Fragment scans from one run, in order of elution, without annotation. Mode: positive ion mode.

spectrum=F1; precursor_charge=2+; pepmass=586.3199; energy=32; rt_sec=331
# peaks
84.044, 7
84.081, 34
86.096, 3
102.055, 7
129.102, 100
130.050, 13
130.106, 4
147.077, 15
171.112, 4
185.165, 3
186.124, 18
199.072, 3
217.082, 6
234.108, 14
240.134, 13
257.161, 5
344.194, 4
362.204, 3
419.225, 6
490.262, 10
565.299, 6
577.315, 3
583.308, 9
586.320, 89
589.331, 7
654.374, 3
682.379, 5
702.415, 3

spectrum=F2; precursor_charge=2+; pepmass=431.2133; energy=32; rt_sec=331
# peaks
83.060, 3
84.044, 2
86.097, 5
93.045, 2
110.071, 100
111.074, 2
138.067, 6
178.134, 11
206.128, 2
223.155, 26
251.150, 20
252.153, 2
324.130, 3
355.156, 2
365.663, 3
366.162, 2
370.131, 5
374.670, 10
375.174, 2
422.698, 4
431.213, 91
453.174, 3
483.217, 5
498.191, 12
611.276, 32
612.279, 7
724.359, 12
725.353, 3

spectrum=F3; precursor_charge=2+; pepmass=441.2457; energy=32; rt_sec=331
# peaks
70.029, 4
84.081, 10
86.097, 34
87.056, 8
88.040, 11
110.071, 56
129.102, 12
141.102, 7
156.102, 7
158.092, 5
183.112, 9
184.098, 4
186.088, 5
201.124, 100
202.127, 6
218.150, 13
229.117, 14
251.151, 5
266.161, 11
327.191, 6
343.163, 5
355.209, 11
383.739, 5
432.171, 6
468.288, 5
539.332, 8
653.372, 13
654.371, 5

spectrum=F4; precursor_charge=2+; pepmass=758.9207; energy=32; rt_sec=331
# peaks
105.066, 9
129.102, 22
130.050, 4
147.077, 7
181.061, 4
186.124, 5
199.071, 3
216.098, 18
240.136, 4
260.160, 4
299.133, 3
317.146, 3
428.174, 2
472.265, 2
585.335, 3
660.368, 4
669.357, 2
685.887, 6
686.387, 2
687.367, 5
731.406, 5
749.922, 2
750.408, 3
758.923, 100
786.436, 4
830.472, 3
857.478, 3
943.566, 2

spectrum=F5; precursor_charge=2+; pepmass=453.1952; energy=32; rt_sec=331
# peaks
86.097, 3
110.072, 11
111.075, 2
129.102, 2
176.066, 5
201.122, 3
223.156, 2
224.159, 2
251.150, 2
252.154, 3
359.179, 1
416.203, 2
425.228, 2
426.180, 2
432.182, 2
435.217, 3
438.190, 30
438.693, 9
444.189, 6
444.686, 3
453.194, 100
483.203, 2
544.255, 2
589.289, 2
672.319, 2
853.392, 8
854.390, 3
883.396, 3

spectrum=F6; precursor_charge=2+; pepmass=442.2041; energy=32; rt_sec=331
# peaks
84.044, 3
84.081, 3
86.097, 17
87.055, 3
88.040, 4
110.072, 29
111.074, 3
129.102, 5
141.102, 3
183.113, 3
201.123, 35
202.127, 12
218.149, 4
229.118, 5
266.163, 4
355.206, 3
376.639, 3
384.232, 3
385.661, 26
386.163, 8
419.181, 3
432.665, 4
442.203, 100
492.216, 3
620.277, 4
654.383, 4
748.333, 7
861.419, 11

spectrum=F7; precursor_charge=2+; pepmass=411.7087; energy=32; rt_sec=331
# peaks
84.044, 98
86.096, 78
101.071, 21
110.071, 100
129.066, 15
129.101, 8
132.102, 34
138.066, 8
178.134, 14
197.129, 43
203.613, 8
223.155, 47
243.134, 50
251.150, 54
281.640, 16
290.161, 13
308.163, 19
337.149, 7
354.166, 18
365.192, 18
371.188, 19
394.191, 22
394.693, 7
434.216, 21
451.241, 7
452.225, 26
469.250, 11
580.284, 11

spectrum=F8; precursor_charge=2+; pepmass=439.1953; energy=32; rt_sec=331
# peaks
72.081, 12
83.061, 4
84.044, 16
84.081, 7
86.097, 18
87.055, 7
88.040, 6
93.045, 4
101.071, 5
110.071, 100
111.075, 5
129.102, 4
130.046, 5
130.069, 5
138.066, 4
164.118, 8
201.123, 7
209.140, 19
219.129, 4
237.134, 12
253.091, 7
334.151, 8
352.163, 9
434.206, 7
434.458, 7
439.198, 8
529.260, 5
541.594, 4

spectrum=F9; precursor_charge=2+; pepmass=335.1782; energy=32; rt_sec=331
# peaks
51.208, 13
81.070, 15
107.049, 15
110.071, 35
123.044, 34
129.138, 14
147.043, 20
159.048, 23
165.055, 31
215.739, 20
221.990, 16
261.062, 100
279.070, 16
280.166, 18
299.196, 18
303.170, 29
312.177, 75
312.674, 29
313.178, 24
317.210, 21
326.176, 26
350.241, 21

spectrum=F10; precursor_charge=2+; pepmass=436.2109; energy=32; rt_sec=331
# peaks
70.065, 11
72.081, 45
84.045, 37
84.081, 29
86.097, 30
88.039, 18
101.071, 18
110.072, 100
129.103, 49
136.075, 13
185.056, 12
201.124, 17
209.056, 23
227.067, 19
239.152, 10
240.134, 10
284.089, 9
302.811, 10
355.161, 12
361.215, 9
423.560, 12
424.233, 11
429.565, 13
429.901, 12
436.209, 47
468.245, 9
477.748, 9
489.262, 9

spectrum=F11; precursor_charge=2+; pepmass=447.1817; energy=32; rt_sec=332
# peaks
70.065, 29
72.081, 23
84.044, 45
84.081, 13
86.097, 52
101.071, 23
110.072, 100
129.103, 18
196.063, 18
223.155, 14
224.573, 15
253.084, 14
275.099, 16
288.604, 36
294.604, 24
302.600, 16
303.608, 17
317.604, 20
339.126, 18
367.641, 20
372.631, 13
381.636, 37
382.129, 21
395.673, 17
403.158, 37
403.657, 16
438.673, 13
447.188, 61

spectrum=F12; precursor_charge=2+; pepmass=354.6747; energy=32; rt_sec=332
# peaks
60.045, 4
84.044, 100
85.048, 3
86.096, 13
101.071, 35
110.071, 53
129.066, 30
132.102, 10
138.067, 4
178.135, 8
197.128, 13
198.087, 6
203.615, 4
223.156, 28
226.125, 5
240.098, 13
243.134, 25
251.150, 33
281.640, 11
290.160, 7
308.163, 9
337.156, 9
365.194, 11
434.218, 14
451.237, 7
452.227, 10
469.253, 10
580.280, 3

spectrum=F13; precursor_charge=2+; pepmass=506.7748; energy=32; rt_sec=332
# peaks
72.081, 54
84.045, 40
84.081, 51
86.096, 39
101.071, 17
105.066, 61
110.072, 17
129.102, 100
130.050, 56
147.077, 74
181.062, 20
186.124, 16
216.098, 59
240.134, 11
338.652, 24
347.165, 76
347.667, 33
368.176, 61
368.674, 23
377.183, 14
441.703, 19
442.212, 11
497.224, 12
497.710, 21
651.379, 17
660.368, 16
687.370, 20
731.412, 22

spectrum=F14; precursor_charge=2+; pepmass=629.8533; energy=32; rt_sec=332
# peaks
101.071, 4
102.055, 5
129.069, 11
129.102, 65
130.050, 9
147.076, 12
169.134, 4
186.124, 15
196.144, 18
197.128, 12
214.155, 17
216.096, 4
217.082, 5
224.137, 6
234.108, 13
240.134, 13
242.147, 4
258.147, 4
419.225, 9
548.274, 7
595.352, 5
612.353, 5
620.850, 32
621.343, 53
621.839, 16
629.853, 100
647.338, 6
1017.553, 4

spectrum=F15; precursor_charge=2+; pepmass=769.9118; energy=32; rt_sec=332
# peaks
110.071, 12
111.075, 2
129.102, 7
130.050, 1
147.077, 2
164.118, 2
181.060, 2
209.138, 4
216.097, 7
237.134, 2
240.133, 2
299.136, 1
497.230, 1
640.339, 1
682.340, 2
682.864, 2
696.866, 3
697.359, 2
753.379, 4
760.872, 2
761.390, 2
769.901, 100
852.459, 4
965.538, 6
1093.626, 2
1222.668, 2
1301.604, 2
1323.695, 2

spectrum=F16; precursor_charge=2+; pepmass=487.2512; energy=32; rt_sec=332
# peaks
70.065, 4
72.081, 39
87.055, 4
88.039, 11
112.087, 4
115.087, 3
127.087, 12
141.102, 15
169.097, 16
183.112, 4
186.124, 100
187.129, 4
201.124, 9
214.118, 35
229.118, 8
239.150, 5
241.129, 3
259.092, 3
313.187, 6
416.177, 5
433.204, 4
532.272, 22
533.275, 3
661.315, 24
662.314, 4
760.383, 56
761.385, 14
869.434, 5

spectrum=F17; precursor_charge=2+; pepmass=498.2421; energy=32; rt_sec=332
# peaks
72.081, 5
102.055, 1
124.549, 1
127.087, 1
141.102, 2
169.098, 2
186.124, 10
201.124, 1
214.118, 5
229.119, 1
239.150, 1
313.186, 1
360.196, 1
369.199, 3
410.717, 1
424.716, 1
425.212, 1
433.721, 12
434.222, 4
464.220, 1
489.729, 3
490.227, 1
498.242, 100
532.277, 2
765.335, 1
844.450, 1
973.499, 3
974.501, 1

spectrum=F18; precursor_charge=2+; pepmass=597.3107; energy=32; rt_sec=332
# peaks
84.044, 4
84.081, 9
102.055, 4
110.072, 3
129.102, 22
130.050, 5
140.071, 1
147.076, 5
234.109, 2
240.134, 4
256.091, 2
378.210, 2
441.205, 2
483.248, 1
491.290, 3
508.322, 2
512.245, 6
565.297, 2
566.302, 2
583.309, 2
588.302, 3
588.796, 4
597.311, 100
611.312, 7
612.314, 2
619.387, 2
724.401, 7
960.504, 2

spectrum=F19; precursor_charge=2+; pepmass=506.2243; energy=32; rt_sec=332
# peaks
72.081, 23
84.045, 12
84.081, 20
86.097, 16
105.066, 24
129.102, 38
130.050, 25
147.076, 29
181.061, 7
186.123, 12
216.098, 23
226.595, 8
338.162, 8
338.652, 23
347.167, 72
347.665, 19
368.177, 49
368.677, 18
377.181, 13
432.699, 10
433.199, 8
441.705, 20
497.217, 19
497.714, 20
506.225, 100
651.374, 7
687.366, 8
731.405, 10

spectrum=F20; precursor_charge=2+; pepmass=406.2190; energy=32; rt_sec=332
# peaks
72.081, 3
84.081, 7
86.096, 34
88.039, 8
110.071, 53
129.102, 8
130.086, 4
141.102, 7
147.113, 6
156.076, 7
156.103, 6
183.113, 7
184.097, 3
201.123, 100
202.126, 7
229.118, 13
251.153, 4
266.161, 8
284.172, 13
344.145, 3
348.705, 6
397.238, 3
406.219, 30
409.220, 2
437.211, 4
468.297, 6
583.321, 23
584.330, 5

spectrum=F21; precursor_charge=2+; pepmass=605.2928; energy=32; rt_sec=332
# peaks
84.045, 4
84.081, 6
110.071, 3
129.102, 6
151.087, 3
254.132, 3
262.647, 4
318.179, 7
396.189, 3
411.200, 3
434.732, 4
466.733, 5
467.229, 3
486.231, 3
488.742, 7
489.238, 3
519.259, 3
541.263, 4
541.767, 2
574.269, 3
574.772, 5
583.281, 12
583.780, 5
587.777, 3
596.290, 6
596.782, 12
597.278, 6
605.298, 100

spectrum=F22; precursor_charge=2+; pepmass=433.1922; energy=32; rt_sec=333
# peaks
70.065, 100
84.044, 12
88.075, 8
108.291, 7
110.072, 8
112.087, 54
115.086, 10
130.050, 7
140.082, 22
148.060, 7
157.108, 30
175.118, 12
199.108, 20
226.119, 15
227.102, 14
241.081, 8
241.130, 81
252.106, 8
258.155, 11
259.093, 17
269.123, 15
286.151, 33
287.135, 48
304.161, 70
376.649, 9
416.177, 78
424.687, 11
614.330, 7

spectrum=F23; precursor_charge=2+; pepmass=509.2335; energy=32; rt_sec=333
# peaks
72.081, 14
84.045, 3
86.096, 3
87.055, 17
127.086, 3
129.102, 3
186.124, 11
214.119, 4
281.076, 3
371.185, 9
380.192, 5
435.706, 7
436.213, 7
444.711, 18
445.214, 6
464.211, 4
482.196, 13
482.693, 7
490.711, 6
491.200, 30
491.700, 15
499.231, 7
499.725, 4
500.216, 11
500.718, 10
509.233, 100
677.359, 9
719.384, 7

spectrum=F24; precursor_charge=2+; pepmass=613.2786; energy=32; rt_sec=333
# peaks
86.097, 19
110.072, 67
112.087, 24
115.086, 11
129.102, 69
201.124, 25
209.140, 11
229.118, 32
239.152, 19
256.178, 13
357.227, 16
385.217, 17
456.296, 13
474.717, 15
484.288, 63
530.752, 12
539.752, 17
540.262, 15
561.767, 48
562.266, 29
582.252, 17
585.337, 100
591.270, 34
591.767, 18
595.308, 12
604.279, 29
604.787, 15
607.657, 14

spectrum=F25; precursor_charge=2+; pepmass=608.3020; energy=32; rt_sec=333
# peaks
84.045, 4
84.081, 5
86.096, 3
110.071, 5
129.067, 8
129.102, 9
143.386, 2
164.485, 2
240.135, 2
506.219, 5
506.728, 3
511.725, 3
512.224, 2
544.271, 3
567.783, 3
576.292, 5
577.267, 3
586.295, 3
590.280, 4
598.303, 11
598.796, 8
599.278, 9
599.784, 8
600.285, 2
602.994, 2
608.301, 100
1193.624, 6
1194.641, 2

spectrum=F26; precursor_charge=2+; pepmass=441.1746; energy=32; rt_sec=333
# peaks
70.065, 40
72.081, 45
84.044, 19
84.080, 65
86.097, 70
110.071, 92
129.103, 32
195.077, 19
201.124, 100
229.117, 21
239.151, 17
254.126, 35
309.124, 28
318.119, 21
326.639, 26
347.168, 37
364.119, 33
366.635, 18
368.174, 23
375.632, 23
376.664, 18
377.182, 22
384.635, 18
423.169, 48
432.168, 86
432.671, 35
435.230, 20
486.257, 21

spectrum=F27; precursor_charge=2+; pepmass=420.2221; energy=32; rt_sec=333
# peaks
72.081, 32
84.045, 100
84.081, 17
86.096, 74
91.494, 12
101.071, 39
110.072, 82
129.067, 13
129.101, 77
132.102, 34
148.277, 14
186.125, 23
196.145, 19
197.130, 39
199.611, 11
223.156, 43
243.134, 39
251.151, 43
290.643, 15
299.159, 15
302.779, 15
396.401, 14
414.237, 35
452.226, 24
469.247, 25
580.285, 23

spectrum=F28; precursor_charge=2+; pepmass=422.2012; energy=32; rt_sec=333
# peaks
61.058, 4
70.029, 17
70.065, 100
86.096, 6
87.055, 37
88.039, 11
110.071, 15
112.087, 5
167.045, 7
185.056, 27
229.154, 39
255.110, 6
272.137, 5
302.797, 8
348.146, 5
358.178, 5
386.183, 4
399.198, 10
422.206, 15
499.293, 6
501.223, 7
556.215, 6
581.189, 11
597.252, 6
598.216, 13
614.320, 18
615.263, 13
729.346, 9

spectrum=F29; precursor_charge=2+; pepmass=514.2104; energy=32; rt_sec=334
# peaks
72.081, 21
86.096, 11
87.055, 5
110.071, 100
111.075, 19
112.087, 6
141.102, 5
164.118, 9
186.124, 15
201.124, 7
209.140, 19
210.143, 6
214.119, 5
237.136, 9
238.138, 5
376.166, 8
440.686, 9
449.685, 7
462.206, 17
462.706, 9
470.553, 5
470.883, 14
505.208, 12
505.701, 9
507.581, 11
507.918, 7
514.211, 42
651.804, 6

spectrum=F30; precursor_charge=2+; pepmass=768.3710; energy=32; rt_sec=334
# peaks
110.071, 40
138.067, 3
164.118, 10
192.115, 2
201.123, 2
209.140, 23
237.135, 12
253.093, 4
334.151, 4
352.161, 4
462.246, 3
590.342, 6
694.317, 3
695.313, 2
704.327, 4
704.814, 2
714.338, 2
759.370, 6
759.855, 5
768.375, 100
842.428, 7
843.435, 2
946.402, 2
1071.494, 2
1171.516, 2
1184.598, 2
1299.611, 7
1300.619, 3

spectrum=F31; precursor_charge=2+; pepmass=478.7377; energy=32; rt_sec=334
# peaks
70.065, 14
72.081, 100
84.044, 13
88.040, 40
110.072, 12
112.087, 12
127.087, 17
141.103, 23
168.113, 25
169.096, 23
186.124, 53
187.107, 48
196.108, 12
201.124, 13
209.128, 19
214.118, 15
215.102, 16
268.166, 12
435.221, 59
435.724, 22
470.227, 12
478.741, 23
514.260, 12
532.272, 20
643.307, 31
661.315, 26
724.361, 21
742.372, 20

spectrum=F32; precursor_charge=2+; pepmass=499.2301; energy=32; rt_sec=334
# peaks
70.065, 9
72.081, 59
124.676, 9
124.695, 9
127.087, 19
141.102, 15
169.098, 21
186.124, 92
187.126, 26
201.124, 12
214.118, 43
215.121, 15
229.118, 11
239.151, 11
313.188, 11
360.690, 9
369.204, 10
369.707, 24
425.216, 13
433.722, 18
434.222, 100
434.718, 22
490.236, 39
490.726, 15
532.280, 9
766.344, 11
845.454, 12
974.502, 31

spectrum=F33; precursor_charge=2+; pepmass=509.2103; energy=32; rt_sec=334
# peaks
72.081, 40
84.045, 11
87.055, 47
110.071, 14
141.102, 11
186.124, 37
281.072, 12
371.185, 33
380.191, 16
435.704, 32
436.212, 19
444.712, 72
445.214, 19
464.210, 15
473.688, 11
482.193, 39
482.696, 21
490.705, 14
491.201, 100
491.702, 53
499.236, 23
499.722, 15
500.219, 45
500.718, 37
501.217, 11
677.359, 37
719.375, 25
995.471, 12

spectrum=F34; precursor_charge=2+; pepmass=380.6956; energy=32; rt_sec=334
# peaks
55.055, 7
69.070, 5
70.065, 6
72.081, 100
84.044, 5
84.081, 10
86.097, 16
88.039, 5
102.055, 8
110.071, 55
112.087, 6
115.088, 4
130.067, 9
164.120, 4
183.114, 8
201.124, 33
209.140, 11
229.119, 15
237.134, 7
239.151, 7
259.095, 4
334.157, 5
352.165, 5
416.179, 4
433.204, 4
532.273, 32
533.273, 5
661.315, 13

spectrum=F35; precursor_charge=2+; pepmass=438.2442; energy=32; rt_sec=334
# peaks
70.029, 6
72.081, 22
84.045, 26
84.081, 10
86.097, 9
88.039, 39
105.066, 21
110.071, 100
129.103, 21
133.061, 24
167.093, 8
181.062, 8
195.088, 8
216.097, 15
221.103, 8
244.091, 6
249.100, 7
387.859, 12
412.203, 7
416.277, 8
420.190, 6
426.199, 9
431.877, 10
470.254, 8
517.255, 7
525.766, 11
526.266, 8
608.356, 9

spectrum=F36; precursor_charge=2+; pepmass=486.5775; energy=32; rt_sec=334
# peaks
72.081, 78
88.040, 19
127.087, 17
129.556, 10
141.103, 20
169.097, 13
186.124, 100
193.926, 10
201.123, 12
214.118, 26
229.119, 15
255.402, 9
316.906, 10
337.724, 9
532.261, 20
661.320, 25
760.388, 47

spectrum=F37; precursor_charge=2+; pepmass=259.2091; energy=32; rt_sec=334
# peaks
58.065, 3
60.081, 11
61.085, 2
69.070, 3
84.044, 5
84.081, 3
85.028, 100
86.032, 42
97.065, 3
98.068, 3
112.112, 5
115.075, 2
130.050, 2
144.101, 3
145.104, 2
199.096, 9
200.100, 30
218.868, 2
250.696, 10
251.195, 3
389.271, 3

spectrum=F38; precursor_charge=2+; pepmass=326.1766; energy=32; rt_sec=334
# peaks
56.050, 10
64.541, 4
70.065, 42
74.060, 8
84.044, 64
84.082, 5
86.096, 5
98.985, 4
100.937, 4
110.072, 100
111.075, 5
143.080, 5
149.662, 4
166.062, 7
171.077, 4
187.107, 57
214.275, 4
215.103, 6
251.149, 13
262.650, 4
275.651, 5
320.169, 8
326.173, 17
338.186, 17
437.242, 6
524.286, 19
525.284, 6
648.733, 4

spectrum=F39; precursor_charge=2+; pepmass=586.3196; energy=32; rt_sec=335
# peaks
84.044, 6
84.081, 24
95.969, 2
102.055, 5
110.072, 5
129.102, 70
130.050, 9
147.077, 11
171.113, 3
186.125, 14
207.146, 3
216.095, 3
234.109, 11
240.137, 9
344.194, 4
362.205, 3
419.225, 4
490.266, 7
565.303, 6
577.812, 4
583.312, 7
586.320, 100
589.335, 7
654.351, 3
682.378, 4
702.412, 3
706.478, 3
1047.384, 3

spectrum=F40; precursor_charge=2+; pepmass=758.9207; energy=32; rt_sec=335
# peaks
110.072, 89
126.055, 57
129.102, 36
132.101, 19
138.055, 60
144.065, 50
186.076, 40
201.124, 100
204.087, 30
229.118, 39
243.134, 20
274.092, 28
292.104, 24
314.085, 59
343.160, 18
532.273, 46
641.064, 17
645.565, 25
645.812, 22
646.073, 19
792.735, 36
793.070, 22
853.105, 19
853.434, 26
860.759, 19
907.454, 22
914.789, 17
1178.107, 19

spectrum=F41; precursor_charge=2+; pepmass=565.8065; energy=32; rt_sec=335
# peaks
84.044, 7
84.081, 32
102.055, 5
110.097, 13
129.102, 100
130.050, 12
147.077, 16
155.118, 9
185.092, 13
186.124, 25
213.088, 7
217.081, 5
229.119, 13
234.108, 17
257.112, 9
257.163, 7
385.209, 6
415.757, 5
419.224, 11
454.266, 10
490.260, 16
498.290, 7
521.799, 64
522.298, 31
543.811, 77
544.313, 39
589.332, 15
702.420, 10

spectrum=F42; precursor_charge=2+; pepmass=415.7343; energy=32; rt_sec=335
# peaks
72.081, 65
84.045, 45
84.081, 20
86.096, 100
102.055, 27
110.072, 15
129.069, 9
129.102, 56
130.087, 14
147.113, 29
167.082, 11
171.150, 8
185.165, 21
195.077, 18
209.093, 11
213.088, 15
213.159, 15
226.119, 19
231.098, 21
241.082, 22
244.129, 17
259.092, 13
261.156, 58
354.166, 26
360.224, 72
425.240, 10
459.293, 35
572.377, 19

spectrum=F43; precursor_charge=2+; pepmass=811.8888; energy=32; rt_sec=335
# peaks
129.102, 3
138.065, 3
164.118, 11
201.123, 4
209.140, 23
210.142, 2
237.135, 12
253.094, 4
334.149, 5
352.162, 5
465.244, 2
677.375, 7
694.322, 6
695.318, 2
743.343, 2
759.370, 4
759.851, 3
792.390, 2
802.898, 5
803.370, 7
811.878, 100
929.465, 8
930.450, 4
946.375, 3
1158.521, 3
1271.587, 2
1386.653, 6
1387.607, 4

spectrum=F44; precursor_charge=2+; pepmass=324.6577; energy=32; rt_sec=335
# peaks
56.050, 31
74.060, 100
82.803, 20
84.045, 73
84.081, 29
86.097, 36
100.091, 23
110.071, 22
110.097, 40
112.113, 22
129.103, 18
155.117, 21
203.104, 42
219.869, 19
265.107, 32
267.138, 26
269.185, 24
271.645, 20
280.651, 71
281.155, 32
284.162, 26
286.216, 44
324.662, 48
415.259, 38
629.457, 24

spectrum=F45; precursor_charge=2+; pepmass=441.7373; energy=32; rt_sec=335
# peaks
70.065, 11
72.081, 25
84.044, 18
84.081, 31
86.096, 51
110.071, 80
129.102, 29
141.101, 13
183.115, 9
186.124, 40
201.124, 100
202.128, 10
214.119, 26
218.151, 9
229.116, 13
266.158, 10
272.664, 9
313.182, 12
347.162, 13
377.180, 16
435.231, 10
486.233, 10
654.353, 23

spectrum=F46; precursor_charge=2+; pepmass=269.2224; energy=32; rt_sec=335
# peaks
54.592, 15
56.719, 15
58.065, 25
81.070, 27
84.081, 46
95.049, 33
110.071, 17
112.112, 66
123.043, 35
129.138, 31
130.048, 38
215.727, 19
219.178, 21
251.705, 22
260.711, 100
261.211, 26
269.222, 97
440.953, 18

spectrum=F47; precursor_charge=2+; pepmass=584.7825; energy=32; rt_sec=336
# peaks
84.045, 63
84.081, 17
86.097, 61
101.070, 26
110.071, 100
111.074, 10
129.102, 31
132.102, 22
156.077, 11
186.124, 12
197.128, 12
201.124, 57
202.126, 11
229.117, 10
243.132, 13
532.257, 10
540.773, 54
541.273, 30
562.785, 33
563.282, 18
584.774, 14
686.031, 11
686.355, 10
692.031, 24
692.330, 19
697.704, 14
734.719, 16
735.050, 10

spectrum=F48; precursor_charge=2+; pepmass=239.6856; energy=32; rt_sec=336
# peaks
73.047, 8
81.070, 39
88.076, 6
89.059, 10
99.080, 27
112.112, 17
129.139, 16
131.118, 24
133.086, 9
165.018, 9
181.917, 17
206.963, 9
207.029, 7
209.067, 10
211.027, 14
221.086, 6
224.969, 13
225.042, 100
226.047, 19
227.021, 31
234.147, 13
242.038, 8
259.049, 9
288.192, 12
302.801, 6
339.819, 6
362.279, 10
405.787, 6

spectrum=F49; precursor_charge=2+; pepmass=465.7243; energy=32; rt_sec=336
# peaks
70.065, 9
83.060, 6
84.044, 10
84.080, 9
86.096, 6
110.072, 100
129.103, 9
164.118, 8
209.140, 18
227.276, 5
237.133, 16
329.320, 6
334.151, 12
352.163, 22

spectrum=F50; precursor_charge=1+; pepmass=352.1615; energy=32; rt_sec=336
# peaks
67.933, 6
70.065, 13
86.097, 35
110.072, 100
112.090, 8
138.113, 8
164.121, 11
209.141, 21
237.135, 17
266.041, 7
290.159, 9
302.808, 10
334.150, 51
352.163, 45

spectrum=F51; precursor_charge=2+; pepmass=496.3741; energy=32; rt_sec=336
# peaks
72.081, 100
84.044, 50
84.081, 25
86.097, 98
101.071, 22
102.055, 27
110.072, 46
129.102, 36
130.050, 22
140.070, 11
147.077, 20
185.165, 44
212.104, 9
213.088, 9
213.160, 15
215.138, 11
231.098, 9
461.909, 9
496.381, 16
500.250, 19
523.930, 39
556.951, 27
563.532, 23
594.647, 11
628.310, 9
631.650, 11
749.874, 21
785.393, 20

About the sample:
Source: Homo sapiens
MS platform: Thermo Q Exactive HF-X Orbitrap
Study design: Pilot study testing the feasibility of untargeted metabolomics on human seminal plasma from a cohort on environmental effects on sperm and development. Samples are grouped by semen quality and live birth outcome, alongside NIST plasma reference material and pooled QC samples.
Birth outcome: Not-live birth
Clinical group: normal semen quality
Material: seminal plasma
Sample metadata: seminal quality: NSQ
Data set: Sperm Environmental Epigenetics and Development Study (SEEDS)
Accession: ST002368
